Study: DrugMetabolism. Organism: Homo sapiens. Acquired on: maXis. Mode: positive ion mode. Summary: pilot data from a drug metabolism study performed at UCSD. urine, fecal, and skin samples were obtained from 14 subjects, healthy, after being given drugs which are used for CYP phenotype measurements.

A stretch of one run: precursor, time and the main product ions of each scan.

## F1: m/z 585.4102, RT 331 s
(585.4130) 999
(361.2319) 961
(362.2368) 239
(339.2518) 162
(583.4045) 117
(567.3951) 51
(140.0679) 48
(583.5441) 45
(287.1631) 41
(558.0112) 37

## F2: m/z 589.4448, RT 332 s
(589.4447) 999
(587.5478) 754
(339.2516) 462
(587.4333) 264
(586.4092) 141
(362.2378) 101
(340.2582) 96
(575.4743) 67
(263.2471) 58
(335.2216) 56

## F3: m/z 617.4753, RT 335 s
(615.4595) 999
(617.4756) 882
(540.0090) 126
(299.2571) 86
(599.4617) 79
(281.2484) 74
(339.2536) 59
(337.2340) 54
(393.9702) 42
(361.2407) 39

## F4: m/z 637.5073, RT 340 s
(637.4993) 999
(635.4868) 298
(634.4693) 159
(590.3653) 27
(634.3827) 26
(634.5159) 25
(592.3801) 23
(599.5020) 22
(266.1716) 21
(447.1491) 20

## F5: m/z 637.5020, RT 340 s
(637.5016) 999
(635.4843) 164
(634.4746) 154
(360.2271) 39
(339.2476) 26
(621.4414) 26
(599.3459) 26
(425.1557) 23
(454.2128) 22
(559.4172) 21

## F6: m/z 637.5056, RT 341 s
(637.4993) 999
(634.4765) 319
(635.4850) 312
(573.3526) 59
(216.9309) 46
(633.4797) 45
(121.0673) 42
(257.8291) 42
(495.0916) 40
(344.1384) 38

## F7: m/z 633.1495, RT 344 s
(633.1525) 999
(631.4467) 67
(223.0665) 62
(332.1075) 59
(373.1071) 53
(447.1137) 51
(298.0800) 47
(374.0928) 46
(351.2099) 39
(465.3940) 34

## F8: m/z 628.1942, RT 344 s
(355.0706) 999
(371.1051) 892
(223.0635) 769
(356.0660) 389
(373.1019) 305
(372.1030) 267
(429.0894) 253
(446.1268) 226
(281.0522) 184
(267.0039) 171

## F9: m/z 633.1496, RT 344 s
(633.1486) 999
(373.1053) 93
(631.4484) 63
(355.0756) 62
(357.0722) 57
(337.1641) 54
(447.1142) 38
(339.1643) 33
(374.0930) 33
(282.0561) 31

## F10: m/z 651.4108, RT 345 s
(651.4095) 999
(613.4412) 328
(392.2036) 265
(577.4805) 265
(361.2307) 248
(335.1544) 226
(371.1753) 199
(372.1849) 174
(125.0966) 129
(478.2921) 127

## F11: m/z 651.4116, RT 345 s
(651.4099) 999
(371.1731) 150
(648.4794) 116
(633.4081) 111
(392.2115) 104
(373.1931) 81
(577.4905) 79
(213.0426) 78
(339.1774) 76
(213.0145) 72

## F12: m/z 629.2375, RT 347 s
(331.1049) 999
(629.2370) 857
(332.1143) 180
(343.1095) 154
(355.0705) 125
(344.1023) 85
(393.2043) 77
(627.4466) 74
(189.0059) 71
(227.0214) 71

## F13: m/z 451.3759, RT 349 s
(451.3771) 999
(353.2843) 66
(123.0444) 58
(183.0694) 52
(233.1970) 50
(245.2294) 49
(201.1285) 48
(326.1079) 48
(328.9439) 48
(405.3370) 48

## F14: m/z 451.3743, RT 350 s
(451.3748) 999
(449.3084) 109
(385.3504) 107
(393.9250) 95
(212.0625) 84
(437.1692) 78
(278.2189) 74
(389.3724) 68
(201.1285) 66
(436.4128) 66

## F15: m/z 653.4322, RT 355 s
(391.1982) 999
(393.1978) 432
(653.4258) 327
(373.1850) 259
(375.1822) 145
(392.1985) 129
(374.1943) 109
(371.1710) 99
(394.2015) 98
(389.1822) 96

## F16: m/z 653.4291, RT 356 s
(391.1987) 999
(393.1952) 584
(373.1896) 374
(653.4265) 335
(392.2028) 265
(281.2497) 174
(389.1857) 170
(371.1730) 151
(374.1920) 117
(375.1811) 113

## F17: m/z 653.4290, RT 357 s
(391.2002) 999
(653.4297) 324
(393.1945) 258
(373.1897) 218
(392.2011) 184
(281.2502) 157
(374.1936) 148
(375.1824) 107
(299.2604) 87
(394.1989) 65

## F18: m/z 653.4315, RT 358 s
(391.1994) 999
(373.1917) 480
(653.4243) 437
(393.1946) 373
(392.2027) 223
(375.1868) 154
(389.1850) 143
(371.1792) 117
(281.2485) 84
(374.1922) 79

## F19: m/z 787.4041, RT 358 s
(619.4921) 999
(620.4946) 523
(339.2517) 143
(621.5027) 98
(340.2518) 70
(618.4794) 43
(641.4755) 37
(617.4749) 34
(385.1496) 33
(785.5811) 32

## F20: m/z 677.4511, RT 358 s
(641.4723) 999
(642.4739) 626
(361.2342) 454
(643.4802) 99
(639.4482) 86
(362.2415) 67
(642.4186) 63
(640.4510) 44
(338.3426) 40
(675.4119) 34

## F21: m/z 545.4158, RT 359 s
(545.4199) 999
(265.1734) 180
(543.4109) 100
(321.2429) 93
(543.2827) 90
(263.1609) 85
(509.3530) 81
(116.1063) 68
(322.2543) 66
(273.1774) 63

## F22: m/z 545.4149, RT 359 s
(545.4186) 999
(543.3992) 326
(265.1794) 223
(543.3395) 106
(354.9872) 77
(192.9997) 73
(262.1486) 64
(263.1637) 64
(321.2556) 62
(305.1763) 60

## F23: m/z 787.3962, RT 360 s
(619.4918) 999
(620.4974) 419
(339.2523) 230
(621.4979) 75
(641.4801) 53
(337.2409) 42
(340.2600) 38
(618.4866) 38
(617.5043) 36
(617.4706) 35

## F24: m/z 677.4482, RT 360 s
(641.4726) 999
(642.4789) 422
(361.2346) 386
(643.5006) 99
(362.2316) 96
(639.4584) 72
(359.2149) 55
(619.4855) 51
(640.4359) 47
(521.2738) 45

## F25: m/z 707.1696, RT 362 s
(707.1646) 999
(646.4297) 133
(357.0730) 94
(223.0620) 83
(300.0588) 75
(374.0912) 75
(343.0241) 69
(362.2420) 69
(372.1049) 64
(367.1976) 59

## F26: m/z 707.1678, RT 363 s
(707.1688) 999
(373.0957) 83
(371.1031) 60
(299.0641) 54
(355.0746) 45
(356.0772) 42
(447.1137) 39
(446.1185) 35
(225.0656) 34
(357.0661) 32

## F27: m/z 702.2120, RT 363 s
(355.0716) 999
(371.1018) 748
(663.4533) 715
(429.0921) 521
(372.1001) 428
(297.0819) 425
(223.0639) 364
(664.4598) 309
(285.0091) 270
(445.1190) 259

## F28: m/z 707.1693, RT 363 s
(707.1705) 999
(373.1000) 80
(357.0681) 59
(447.1174) 59
(355.0683) 57
(374.1009) 46
(371.1005) 44
(223.0652) 33
(430.0898) 30
(356.0660) 26

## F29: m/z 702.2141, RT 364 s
(371.1027) 999
(663.4545) 740
(356.0729) 642
(355.0731) 601
(223.0628) 378
(297.0819) 371
(429.0892) 359
(281.0520) 307
(430.0919) 300
(299.0618) 298

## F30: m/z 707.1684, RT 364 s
(707.1701) 999
(373.0987) 88
(447.1168) 68
(356.0703) 58
(431.0847) 53
(641.4714) 43
(355.0706) 42
(448.1175) 39
(357.0698) 32
(299.0817) 31

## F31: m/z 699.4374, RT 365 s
(663.4530) 999
(664.4640) 258
(643.4134) 206
(341.0163) 199
(355.0735) 165
(659.4254) 154
(559.5222) 129
(223.0608) 116
(643.4800) 113
(341.2101) 95

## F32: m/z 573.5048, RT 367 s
(573.5032) 999
(541.4561) 155
(491.3746) 135
(157.1243) 132
(175.0236) 130
(294.2513) 124
(267.0243) 116
(300.2598) 108
(357.2032) 108
(559.4659) 102

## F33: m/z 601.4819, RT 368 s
(601.4841) 999
(599.4678) 739
(299.2736) 92
(207.1010) 87
(300.2569) 79
(282.2558) 77
(211.1673) 74
(199.1652) 70
(263.2393) 64
(283.2594) 64

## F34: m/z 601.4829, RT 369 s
(601.4809) 999
(599.4655) 211
(580.5007) 88
(394.7759) 59
(243.9481) 53
(571.8466) 51
(162.9086) 46
(439.8965) 46
(275.1710) 45
(300.2472) 45

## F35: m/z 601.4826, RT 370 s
(601.4788) 999
(599.4731) 247
(190.9009) 66
(599.3745) 66
(532.7387) 58
(400.7542) 56
(581.5067) 55
(478.6749) 53
(124.1191) 49
(263.1674) 48

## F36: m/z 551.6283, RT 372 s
(551.6293) 999
(281.3053) 201
(470.9954) 201
(491.0013) 197
(305.2776) 168
(321.1981) 160
(80.9445) 156
(296.2665) 152
(300.8044) 152
(363.3254) 152

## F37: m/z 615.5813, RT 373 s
(339.2529) 999
(615.5862) 888
(245.2242) 363
(340.2527) 215
(436.6836) 185
(613.4593) 181
(156.1060) 170
(357.9427) 155
(197.0788) 152
(268.9926) 152

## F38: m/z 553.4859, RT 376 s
(550.6294) 999
(551.6357) 751
(551.5204) 137
(490.4720) 123
(535.5274) 110
(447.0916) 81
(535.4844) 75
(519.5082) 73
(240.0681) 71
(536.5244) 71

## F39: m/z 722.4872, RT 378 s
(685.4341) 999
(686.4415) 413
(663.4570) 229
(495.2679) 109
(664.4562) 85
(551.3135) 65
(607.4005) 52
(687.4355) 48
(552.3257) 43
(110.0603) 39

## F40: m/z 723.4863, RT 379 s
(685.4360) 999
(686.4396) 416
(663.4590) 125
(551.3242) 71
(495.2635) 63
(607.3964) 60
(687.4470) 60
(608.3917) 44
(664.4686) 35

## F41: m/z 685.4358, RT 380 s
(685.4374) 999
(685.3212) 7

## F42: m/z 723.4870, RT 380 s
(685.4351) 999
(686.4422) 311
(663.4504) 112
(687.4395) 70
(664.4641) 62
(607.3921) 56
(495.2626) 48
(608.3977) 39
(552.3353) 33
(551.3307) 29

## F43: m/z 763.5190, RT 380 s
(101.0698) 999
(601.4847) 253
(258.8132) 200
(761.3341) 146
(346.7853) 143
(256.1295) 130
(274.9626) 117
(434.1664) 117
(595.0106) 117
(313.7928) 110

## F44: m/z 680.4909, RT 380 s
(663.4553) 999
(664.4625) 694
(607.3881) 690
(551.3217) 615
(495.2707) 265
(322.9548) 217
(609.3918) 203
(508.9977) 199
(439.1894) 186
(336.8077) 177

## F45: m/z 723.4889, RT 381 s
(685.4364) 999
(686.4370) 351
(663.4562) 120
(607.3900) 117
(551.3305) 80
(664.4538) 60
(687.4373) 45
(495.2650) 32
(703.4512) 31
(608.3969) 29

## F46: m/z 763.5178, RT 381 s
(101.0696) 999
(551.3154) 128
(366.7965) 126
(99.0893) 84
(180.9799) 84
(451.9908) 84
(664.4510) 84
(327.8618) 82
(447.2181) 70
(80.9470) 68

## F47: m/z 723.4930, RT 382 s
(685.4352) 999
(686.4363) 292
(663.4578) 120
(551.3319) 74
(495.2697) 56
(607.3853) 50
(664.4568) 47
(552.3270) 25
(439.2096) 23

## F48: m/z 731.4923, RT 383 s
(687.4431) 999
(686.4396) 540
(688.4498) 328
(637.1374) 118
(456.0075) 102
(378.9472) 100
(558.7721) 100
(687.2073) 97
(560.5190) 95
(705.4969) 95

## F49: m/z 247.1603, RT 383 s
(124.0858) 999
(148.0886) 150
(80.9479) 134
(228.9748) 96
(230.0578) 84
(107.9663) 75
(181.9754) 71
(203.9347) 69
(236.8859) 54
(125.0847) 40

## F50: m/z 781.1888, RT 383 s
(781.1884) 999
(223.0631) 140
(300.0637) 90
(356.0750) 79
(446.1194) 78
(429.0741) 75
(281.0569) 72
(373.1025) 69
(505.1128) 67
(371.1012) 65

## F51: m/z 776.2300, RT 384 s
(355.0706) 999
(371.1013) 785
(359.0344) 505
(299.0594) 454
(356.0692) 429
(373.0975) 367
(297.0864) 352
(445.1188) 338
(519.1469) 305
(207.0297) 261

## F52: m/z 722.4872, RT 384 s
(685.4366) 999
(686.4449) 318
(663.4529) 225
(607.3909) 155
(551.3303) 92
(664.4608) 52
(687.4334) 38
(609.4031) 36
(608.4100) 33
(495.2651) 26

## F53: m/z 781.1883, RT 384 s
(781.1870) 999
(357.0646) 105
(371.1052) 96
(355.0722) 71
(445.1228) 69
(372.1050) 56
(341.0124) 48
(373.1096) 45
(356.0712) 43
(503.1065) 38

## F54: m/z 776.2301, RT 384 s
(371.1030) 999
(355.0709) 927
(429.0890) 679
(299.0586) 490
(372.1053) 365
(356.0663) 351
(445.1233) 289
(225.0443) 244
(281.0533) 224
(373.0979) 222

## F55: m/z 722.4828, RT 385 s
(685.4373) 999
(686.4420) 417
(663.4521) 196
(495.2740) 87
(551.3307) 85
(607.3975) 81
(665.4628) 70
(664.4614) 65
(608.4045) 56
(440.2124) 42

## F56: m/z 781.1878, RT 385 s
(781.1877) 999
(356.0743) 101
(355.0685) 76
(373.0980) 67
(357.0742) 55
(301.0627) 48
(298.0858) 45
(372.1057) 44
(285.0148) 42
(445.1198) 35

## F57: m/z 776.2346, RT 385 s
(355.0682) 999
(371.0985) 782
(223.0637) 507
(429.0870) 474
(297.0801) 372
(446.1230) 331
(445.1223) 268
(299.0698) 246
(359.0296) 246
(281.0553) 244

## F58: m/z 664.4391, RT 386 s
(495.2676) 999
(607.3887) 938
(551.3298) 817
(608.3962) 489
(439.2031) 266
(384.1470) 240
(552.3275) 228
(496.2660) 150
(383.1450) 105
(625.4833) 92

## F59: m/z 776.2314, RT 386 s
(371.1081) 999
(372.1089) 650
(446.1161) 612
(223.0626) 571
(355.0705) 359
(373.1004) 352
(299.0607) 349
(149.0490) 346
(741.1996) 325
(356.0785) 318

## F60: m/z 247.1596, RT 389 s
(124.0857) 999
(80.9454) 113
(229.8915) 63
(190.1140) 58
(164.9595) 51
(213.0113) 48
(125.0856) 46
(148.0862) 43
(223.8653) 39
(206.1389) 38

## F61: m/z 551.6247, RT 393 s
(551.6259) 999
(548.6022) 167
(216.9113) 159
(458.2220) 150
(282.2886) 113
(162.0463) 107
(384.8454) 107
(521.9992) 107
(151.1443) 101
(496.1391) 98

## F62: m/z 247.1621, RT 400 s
(124.0858) 999
(247.1616) 209
(125.0913) 134
(189.1134) 71
(183.9731) 65
(124.0587) 58
(107.9711) 54
(206.1438) 52
(188.9437) 51
(148.1008) 37

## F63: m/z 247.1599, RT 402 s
(124.0867) 999
(125.0897) 126
(80.9473) 86
(206.1433) 86
(214.8446) 48
(143.0114) 46
(182.9702) 45
(235.9003) 38
(137.9620) 33
(148.0841) 33

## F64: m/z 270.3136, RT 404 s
(83.0212) 999
(254.2443) 999
(230.9610) 828

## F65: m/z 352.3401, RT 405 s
(352.3387) 999
(329.3199) 670
(330.3260) 361
(75.0238) 226
(175.1529) 152
(158.9603) 147
(155.1889) 133
(241.2349) 133
(330.2971) 128
(348.3394) 123

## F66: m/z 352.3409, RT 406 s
(329.3240) 999
(352.3396) 550
(330.3300) 363
(75.0237) 152
(167.9228) 144
(91.0558) 128
(231.2142) 126
(125.1341) 122
(119.0850) 112
(99.0615) 106

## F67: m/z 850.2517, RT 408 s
(371.1023) 999
(445.1214) 516
(281.0515) 423
(355.0696) 417
(357.0682) 284
(373.1040) 270
(429.0887) 257
(356.0683) 241
(372.1038) 227
(446.1234) 201

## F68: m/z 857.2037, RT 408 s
(855.2067) 999
(857.2120) 562
(855.6465) 68
(355.0682) 62
(464.7954) 55
(855.1190) 54
(718.9143) 50
(361.0159) 49
(373.1030) 49
(359.0650) 48

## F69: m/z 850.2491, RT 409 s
(371.1016) 999
(355.0717) 754
(429.0927) 513
(445.1194) 445
(356.0728) 427
(372.1011) 355
(341.0163) 347
(357.0703) 310
(359.0269) 243
(446.1190) 241

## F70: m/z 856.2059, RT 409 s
(856.2037) 999
(372.1082) 229
(373.1020) 202
(447.1082) 150
(356.0703) 147
(343.0174) 132
(429.0823) 118
(357.0699) 116
(448.1212) 116
(299.0644) 96

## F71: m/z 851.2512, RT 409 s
(355.0718) 999
(371.0988) 446
(356.0769) 327
(445.1202) 321
(80.9465) 310
(225.0448) 266
(373.0973) 257
(429.0931) 255
(372.1009) 230
(446.1319) 224

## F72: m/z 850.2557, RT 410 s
(355.0713) 999
(371.1029) 669
(297.0812) 321
(446.1210) 267
(373.0994) 244
(372.1055) 224
(503.1147) 215
(356.0729) 175
(359.0413) 175
(281.0506) 166

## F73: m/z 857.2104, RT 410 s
(855.2035) 999
(857.2073) 842
(190.0132) 132
(358.0730) 130
(218.9247) 128
(540.8174) 116
(813.2419) 96
(141.0787) 94
(222.9755) 94
(171.1001) 91

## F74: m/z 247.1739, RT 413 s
(124.0858) 999
(125.0845) 101
(165.1166) 54
(236.9045) 44
(189.1189) 39
(80.9506) 38
(189.0605) 38
(107.9660) 35
(181.9696) 34
(190.1040) 32

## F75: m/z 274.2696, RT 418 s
(80.9469) 999
(162.0480) 825
(192.9286) 782
(244.9106) 695
(201.0803) 652

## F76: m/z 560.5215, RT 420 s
(560.5219) 999
(223.8890) 325
(350.8566) 309
(304.8588) 293
(122.9833) 285
(222.9812) 285
(378.7058) 270
(107.9672) 262
(206.9017) 262
(527.4069) 262

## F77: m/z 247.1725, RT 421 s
(124.0867) 999
(148.0840) 148
(125.0897) 133
(129.9380) 74
(80.9372) 58
(235.8997) 41
(163.9641) 39
(206.1401) 39
(165.1136) 38
(191.0379) 38

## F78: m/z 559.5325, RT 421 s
(82.9428) 999
(388.9050) 740
(407.9999) 722
(421.7921) 722
(403.3553) 703
(197.9689) 648
(403.2026) 648
(241.9488) 629
(330.8446) 629
(233.9093) 611

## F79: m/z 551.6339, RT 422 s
(551.6340) 999
(356.7409) 111
(216.9239) 106
(357.1493) 100
(255.9872) 95
(315.1890) 87
(80.9461) 85
(250.8804) 85
(305.1382) 85
(511.0041) 85

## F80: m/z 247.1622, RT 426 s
(124.0860) 999
(80.9462) 172
(207.1480) 84
(83.0641) 77
(189.1127) 65
(166.1182) 64
(230.1377) 59
(215.9076) 55
(199.9901) 54
(148.0915) 52

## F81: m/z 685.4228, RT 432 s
(570.3896) 999
(223.9850) 749
(345.1237) 602
(338.9177) 573
(430.1031) 573
(295.0154) 529
(208.8887) 514
(443.1846) 500
(431.0867) 485
(80.9451) 470

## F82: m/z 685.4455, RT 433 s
(685.4367) 999
(429.0897) 81
(410.8719) 60
(569.3794) 54
(430.0831) 53
(341.0215) 47
(135.1166) 42
(490.9128) 42
(359.0184) 37
(546.9610) 37

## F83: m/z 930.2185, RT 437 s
(930.2234) 999
(357.0698) 222
(355.0695) 189
(298.0919) 170
(279.0333) 166
(513.8293) 155
(582.6255) 148
(372.1029) 144
(653.1557) 144
(611.0289) 133

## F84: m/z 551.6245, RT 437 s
(551.6326) 999
(216.9195) 116
(107.9642) 114
(276.8785) 111
(309.9944) 84
(433.0761) 79
(549.5041) 79
(80.9496) 77
(133.9851) 77
(225.1000) 77

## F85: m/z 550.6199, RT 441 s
(298.3450) 999
(381.3041) 700
(206.8910) 641
(247.0926) 596
(298.3134) 552
(357.1560) 522
(358.8371) 522
(310.8570) 492
(533.2701) 492
(216.9137) 477

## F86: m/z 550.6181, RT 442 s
(298.3539) 999
(216.9227) 968
(486.2182) 811
(286.9994) 780
(400.8027) 593
(135.0034) 577
(511.1929) 577
(548.9769) 562
(244.9574) 546
(268.8057) 546

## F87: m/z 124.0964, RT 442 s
(83.0596) 999

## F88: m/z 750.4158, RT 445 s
(709.3799) 999
(711.3804) 470
(710.3729) 451
(712.3856) 416
(695.3453) 255
(219.0920) 216
(694.3474) 216
(226.9473) 158
(80.9492) 155
(424.8002) 142

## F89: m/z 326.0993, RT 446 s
(326.0948) 999
(296.0522) 335
(268.0553) 296
(311.0683) 236
(97.0644) 117
(267.0460) 110
(240.0649) 104
(246.0286) 102
(236.0766) 99
(213.0183) 80

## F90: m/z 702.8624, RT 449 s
(226.9519) 999
(430.9182) 444
(90.9767) 166
(362.9394) 147
(498.8996) 106
(201.9552) 80
(187.0100) 78
(634.8789) 75
(167.9783) 69
(242.9324) 64

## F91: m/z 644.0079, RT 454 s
(644.0118) 999
(553.1602) 136
(528.1779) 127
(476.6626) 98
(252.7813) 96
(316.7597) 96
(508.9502) 96
(641.9156) 96
(150.9326) 93
(625.2383) 93
